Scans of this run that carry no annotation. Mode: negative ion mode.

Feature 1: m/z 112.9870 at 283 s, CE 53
68.9958[100];
112.9871[4]

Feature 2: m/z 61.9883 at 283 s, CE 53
61.9884[100]

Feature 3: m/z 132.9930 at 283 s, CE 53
68.9959[100];
112.9871[14];
115.0052[8];
91.9908[8];
114.9108[6]

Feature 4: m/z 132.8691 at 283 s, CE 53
68.9958[100];
132.8692[80];
91.9896[8];
71.0139[7];
71.9169[6]

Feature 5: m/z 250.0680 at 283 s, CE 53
61.9883[100];
223.3390[7];
144.4714[6];
65.3314[6]

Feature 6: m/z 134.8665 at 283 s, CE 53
92.0262[100];
65.0146[38];
66.0099[16];
134.8667[8];
106.0297[4];
133.0172[4]

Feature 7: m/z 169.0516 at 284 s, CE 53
91.9919[100];
85.0299[71];
59.5433[61];
68.8735[59];
65.5199[55];
107.3269[52];
70.6629[50];
56.6156[45]

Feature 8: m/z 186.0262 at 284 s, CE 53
91.9910[100];
62.5147[59];
120.0084[58];
124.4534[47];
126.5866[47];
116.7582[46];
118.0508[46];
137.3763[44];
51.4176[39]

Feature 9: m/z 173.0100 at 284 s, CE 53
91.9921[100];
104.5543[60];
77.3954[59];
151.3872[57];
77.5269[56];
78.8152[55];
75.1279[53];
62.0328[52];
63.6908[45]

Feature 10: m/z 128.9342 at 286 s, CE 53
84.9436[100];
91.9917[49];
75.0599[10];
61.0853[10]

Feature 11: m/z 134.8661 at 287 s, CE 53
92.0262[100];
65.0145[43];
134.8669[24];
66.0097[18];
133.0170[4];
91.9893[3];
89.0251[3];
99.9270[3];
91.9939[2];
106.0301[2]

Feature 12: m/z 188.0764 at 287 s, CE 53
58.0297[100];
128.0559[76];
115.9374[67];
52.0039[55]

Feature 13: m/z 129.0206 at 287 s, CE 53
84.9438[100];
91.9914[36];
90.4626[23];
82.1697[19];
82.5315[18];
59.3044[17];
55.6974[15]

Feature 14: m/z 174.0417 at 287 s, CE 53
95.4587[100];
91.4625[92];
137.6164[86];
83.9137[81];
75.7044[77]

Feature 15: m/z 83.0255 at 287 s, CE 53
83.0256[100];
79.2477[12];
57.6007[10];
77.8668[9]

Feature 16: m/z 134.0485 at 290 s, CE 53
134.0487[100];
107.0378[58];
92.0263[18];
65.0145[11];
57.9545[5];
74.0536[5]

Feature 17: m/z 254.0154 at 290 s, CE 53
61.9884[100];
88.3558[2]

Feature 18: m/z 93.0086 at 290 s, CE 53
93.0103[100];
65.0145[69];
64.0068[21];
65.9985[20]

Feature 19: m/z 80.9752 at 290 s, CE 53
61.2817[100];
72.6309[99];
67.4235[97];
60.3139[92];
57.3553[87]

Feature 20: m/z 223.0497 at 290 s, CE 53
91.9914[100];
58.0298[93];
117.0485[39];
109.8944[38]

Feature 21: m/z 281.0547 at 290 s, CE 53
91.9923[100];
195.1817[82];
258.7413[74];
72.9133[73]

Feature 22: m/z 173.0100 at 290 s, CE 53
87.0096[100];
57.3809[84]

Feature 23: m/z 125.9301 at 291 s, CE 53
125.9297[100];
81.7590[39];
108.5225[36];
120.1660[34];
64.2573[32];
55.0127[31]

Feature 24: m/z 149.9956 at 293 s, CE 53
149.9963[100];
91.9901[54];
106.0059[46];
80.8987[21]

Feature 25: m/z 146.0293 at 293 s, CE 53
91.9893[100];
75.7866[66];
113.2613[60];
53.9762[56];
133.2380[52];
57.1114[52];
50.3883[47];
70.8656[44]

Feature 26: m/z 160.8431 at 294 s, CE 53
91.9932[100];
142.6735[56];
115.4749[49];
98.0191[49]

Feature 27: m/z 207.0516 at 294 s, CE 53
91.9918[100];
109.0035[63];
126.8493[59];
69.0719[54]

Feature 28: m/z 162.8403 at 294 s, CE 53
162.8398[100];
114.7976[69];
140.3957[60];
111.2731[60];
93.2854[58];
160.3674[58];
128.6227[54];
153.0180[52];
78.2652[51];
78.8161[51]

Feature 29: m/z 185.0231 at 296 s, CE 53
68.9960[100];
91.9891[71];
91.9951[40];
114.9914[30];
181.9531[25];
113.9147[18]

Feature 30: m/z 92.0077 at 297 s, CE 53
87.3006[100];
69.6992[91];
56.9096[84];
53.7436[81];
58.8369[76]

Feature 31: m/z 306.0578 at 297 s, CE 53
61.9884[100];
91.9907[3]

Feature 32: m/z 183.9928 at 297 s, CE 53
68.9959[100];
69.9992[41];
113.9904[16];
112.9872[8];
91.9882[4]

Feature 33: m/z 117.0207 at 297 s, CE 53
73.0297[100];
117.0213[20];
91.9911[13];
99.0097[7]

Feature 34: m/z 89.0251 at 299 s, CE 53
89.0251[100];
71.0140[3];
87.0095[3];
77.0185[2];
76.0179[2]

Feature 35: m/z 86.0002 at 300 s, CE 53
86.0001[100];
51.1555[5];
60.2050[4];
66.7497[4]

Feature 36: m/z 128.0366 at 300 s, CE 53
91.9943[100];
128.0368[85];
91.9878[72];
85.8837[22]

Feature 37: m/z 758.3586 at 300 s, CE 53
79.9578[100];
514.2848[58];
80.9656[12];
106.9820[9];
124.0091[5];
91.9915[4];
81.9536[2]

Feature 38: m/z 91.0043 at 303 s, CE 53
58.2971[100];
58.8639[98];
56.6099[80];
50.5090[79]

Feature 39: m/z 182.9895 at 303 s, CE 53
68.9958[100];
112.9871[26]

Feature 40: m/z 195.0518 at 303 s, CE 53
59.0138[100];
71.0141[53];
156.9741[23];
135.5108[23];
82.5325[22];
86.7297[22];
63.4220[18];
82.2915[18];
57.8406[16]

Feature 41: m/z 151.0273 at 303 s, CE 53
109.0254[100];
108.0219[33];
109.0188[29];
65.9989[27];
91.9937[26];
67.0024[21];
95.9804[14];
78.0992[13]

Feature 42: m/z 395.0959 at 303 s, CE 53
151.0275[100];
108.0216[75];
126.0323[14];
91.9895[14];
65.9986[11];
87.0246[7];
62.9428[7];
167.1130[6];
86.0318[6]

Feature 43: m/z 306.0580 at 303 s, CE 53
61.9883[100];
91.9903[7];
95.3632[4];
176.4735[3];
78.1372[3];
61.5633[3];
74.5061[3];
54.7419[3]

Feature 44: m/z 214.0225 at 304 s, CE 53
61.9883[100];
151.0272[25];
108.0217[15];
141.9686[9];
58.9031[7]

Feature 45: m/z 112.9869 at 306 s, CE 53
68.9959[100];
112.9872[4]

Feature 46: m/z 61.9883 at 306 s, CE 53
61.9884[100]

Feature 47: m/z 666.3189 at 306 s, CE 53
79.9577[100];
514.2845[66];
80.9656[16];
106.9821[8];
124.0086[4];
666.3199[3]

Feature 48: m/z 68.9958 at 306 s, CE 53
58.8553[100];
53.6548[100]

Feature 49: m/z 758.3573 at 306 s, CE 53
79.9578[100];
515.2878[52];
514.2848[16];
80.9657[14];
106.9822[8];
124.0092[4];
80.9575[2]

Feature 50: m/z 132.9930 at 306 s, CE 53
68.9957[100];
91.9925[19];
112.9868[11];
74.9516[7]

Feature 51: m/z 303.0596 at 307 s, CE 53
151.0275[100];
108.0217[78];
97.3803[12];
67.1801[10];
65.4800[10];
246.2243[10];
67.5945[10];
51.2518[9];
64.2670[9];
58.6515[8]

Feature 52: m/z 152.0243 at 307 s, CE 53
109.0251[100];
108.0217[36];
91.9925[25];
67.0021[23];
65.9986[22];
109.0185[19];
127.0356[16];
51.0654[7]

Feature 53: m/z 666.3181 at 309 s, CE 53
79.9577[100];
515.2879[56];
80.9657[15];
514.2845[15];
91.9918[7];
106.9823[6];
124.0089[4]

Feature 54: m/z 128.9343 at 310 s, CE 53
85.0302[100];
84.9437[94];
91.9883[63];
91.9944[52]

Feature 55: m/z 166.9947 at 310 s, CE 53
91.9942[100];
68.9959[97];
91.9879[55];
60.4570[26];
78.5432[24];
69.6506[24];
91.4240[23];
52.2538[22]

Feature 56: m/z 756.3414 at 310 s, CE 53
79.9577[100];
512.2690[57];
91.9911[43];
80.9655[10];
106.9823[7];
515.7111[7];
169.0962[6];
87.0607[5]

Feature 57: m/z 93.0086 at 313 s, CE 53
93.0103[100];
65.0145[71];
64.0066[22];
65.5474[21];
69.1777[19];
50.4333[19]

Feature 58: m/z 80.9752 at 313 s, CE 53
69.8523[100];
56.3256[88];
55.6124[83]

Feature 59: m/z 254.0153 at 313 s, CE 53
61.9883[100];
91.9930[6];
146.0025[6];
129.0206[6]

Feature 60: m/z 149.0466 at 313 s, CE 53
59.0138[100];
91.9924[79];
111.0543[65];
149.0479[64];
125.0486[63]

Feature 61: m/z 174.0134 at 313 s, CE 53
91.9941[100];
91.9881[94];
71.8164[48];
110.5287[44];
102.8942[42];
80.8486[42];
58.5524[36];
67.2506[36]

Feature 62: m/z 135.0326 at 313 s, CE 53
92.0264[100];
135.0330[33];
65.0146[31]

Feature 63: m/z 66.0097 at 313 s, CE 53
66.0099[100]

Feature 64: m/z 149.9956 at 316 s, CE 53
149.9955[100];
106.0060[63];
91.9919[47];
109.9347[24];
50.0177[19]

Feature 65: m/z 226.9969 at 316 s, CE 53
71.0141[100];
112.9890[84];
123.1192[64];
59.0135[56];
65.0462[52];
56.0559[47]

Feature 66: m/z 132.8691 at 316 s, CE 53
68.9959[100];
132.8693[32];
112.9875[12];
91.9895[8]

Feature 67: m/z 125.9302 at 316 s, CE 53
91.9918[100];
125.9305[29];
55.8951[18]

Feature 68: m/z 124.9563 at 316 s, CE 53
96.9612[100];
91.9902[17];
98.4092[12];
50.1774[10];
50.9108[9]

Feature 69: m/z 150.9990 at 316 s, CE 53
108.0217[100];
65.9986[25];
126.0325[13];
133.0166[2]

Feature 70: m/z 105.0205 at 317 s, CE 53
105.0205[100];
93.7193[84];
82.0197[73];
52.2064[68];
57.5008[61]

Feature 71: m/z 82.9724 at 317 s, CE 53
68.7694[100];
64.5166[96];
53.4152[83];
55.3697[81];
54.4400[81]

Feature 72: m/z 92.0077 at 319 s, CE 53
73.2368[100];
70.2167[93];
78.3526[93];
65.3554[93];
74.8845[92]

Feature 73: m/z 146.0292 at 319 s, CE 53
95.4133[100];
129.6119[96];
71.7892[84];
60.9013[80];
51.4616[68]

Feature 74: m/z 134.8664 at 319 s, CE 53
134.8669[100];
92.0262[43];
91.9904[24];
65.0146[19];
52.9845[16];
80.0801[15]

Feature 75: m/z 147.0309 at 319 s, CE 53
91.9891[100];
91.9941[47];
111.5317[41];
141.2323[41];
112.6473[40];
115.3715[39];
70.8538[38];
89.4466[37];
64.8130[36];
51.3728[33]

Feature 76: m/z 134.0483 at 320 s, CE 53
91.9916[100];
134.0484[35];
83.0269[31];
123.9560[25]

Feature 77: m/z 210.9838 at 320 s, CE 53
91.9913[100];
80.9656[61];
174.1322[60];
104.9478[54];
51.0157[41]

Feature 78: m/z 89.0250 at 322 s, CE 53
89.0251[100];
70.4821[4];
58.9473[3];
71.7509[3];
51.4590[2]

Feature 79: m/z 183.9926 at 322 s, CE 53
68.9958[100];
69.9992[48];
113.9901[19];
112.9872[11];
104.9448[4];
101.0484[3]

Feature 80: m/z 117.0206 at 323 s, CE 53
73.0297[100];
117.0207[17];
91.9895[7];
113.1836[7];
67.2833[6];
68.4193[6];
59.4252[6];
51.5066[5]

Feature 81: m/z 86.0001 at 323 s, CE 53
86.0002[100];
58.0783[6]

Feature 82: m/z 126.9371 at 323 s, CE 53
82.9468[100];
91.9882[30];
91.9942[27];
111.8085[13];
62.1868[12]

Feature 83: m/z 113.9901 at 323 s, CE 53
68.9959[100];
69.9992[76];
91.9904[68];
62.1376[53];
70.6004[53];
54.8212[52];
56.8381[49]

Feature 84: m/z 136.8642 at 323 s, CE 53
91.9912[100];
136.8641[95];
52.0690[32];
73.8743[31];
126.1098[30];
123.1574[30];
77.9079[28]

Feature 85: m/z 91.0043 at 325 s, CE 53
86.9835[100];
71.5853[89];
75.6122[87]

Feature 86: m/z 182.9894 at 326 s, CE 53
68.9958[100];
112.9871[24]

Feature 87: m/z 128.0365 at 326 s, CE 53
128.0368[100];
91.9893[33];
108.7579[26];
88.3030[23];
53.5140[23];
52.8901[23];
84.7797[22];
73.5229[22]

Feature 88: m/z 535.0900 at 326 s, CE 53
535.0913[100];
107.0514[88];
297.1115[73];
391.1859[57];
343.9287[53];
57.0851[51];
190.1028[49];
50.9310[48];
121.0026[44];
126.8303[43]

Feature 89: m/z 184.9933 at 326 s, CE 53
68.9959[100];
99.2302[54];
91.9916[53];
68.1629[47];
75.5250[42];
54.3660[40];
76.9937[38]

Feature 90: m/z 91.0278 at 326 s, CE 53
66.4553[100];
75.1280[94];
54.3746[92]

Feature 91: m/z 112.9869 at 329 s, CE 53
68.9958[100];
112.9873[3]

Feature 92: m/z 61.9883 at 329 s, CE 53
61.9883[100]

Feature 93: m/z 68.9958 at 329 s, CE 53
69.0097[100]

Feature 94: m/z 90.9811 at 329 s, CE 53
80.0309[100];
57.5103[86];
59.8670[78]

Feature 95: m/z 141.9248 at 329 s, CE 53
99.9266[100];
120.9790[50];
91.9920[44];
80.5302[41];
66.4579[37];
62.3875[34];
68.8324[34];
54.3429[33]

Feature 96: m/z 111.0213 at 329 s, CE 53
86.5231[100];
88.9573[92];
66.9804[90];
90.9049[88];
64.8381[86];
51.7836[85]

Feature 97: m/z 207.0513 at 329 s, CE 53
91.9891[100];
200.1244[29];
66.3883[28]

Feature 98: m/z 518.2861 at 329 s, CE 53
518.2879[100];
81.9537[96];
397.3393[26];
256.9631[22];
101.9869[20];
323.8052[19];
479.3674[19];
75.1039[15];
53.9164[12]

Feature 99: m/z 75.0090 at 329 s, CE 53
75.0091[100];
72.7269[54];
71.9635[45];
72.5399[41]

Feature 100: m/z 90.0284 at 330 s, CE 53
81.0340[100];
58.1413[93];
73.7908[90];
80.7164[89];
74.9294[86]

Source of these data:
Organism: Mus musculus
MS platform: Thermo Q Exactive Orbitrap
Material: duodenum intestinal content
Treatment: intracerebroventricular leptin
Dose: 3 µg per mouse
Time: 4 h after injection
Run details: sample source: Intestinal content; treatment group: Leptin
Data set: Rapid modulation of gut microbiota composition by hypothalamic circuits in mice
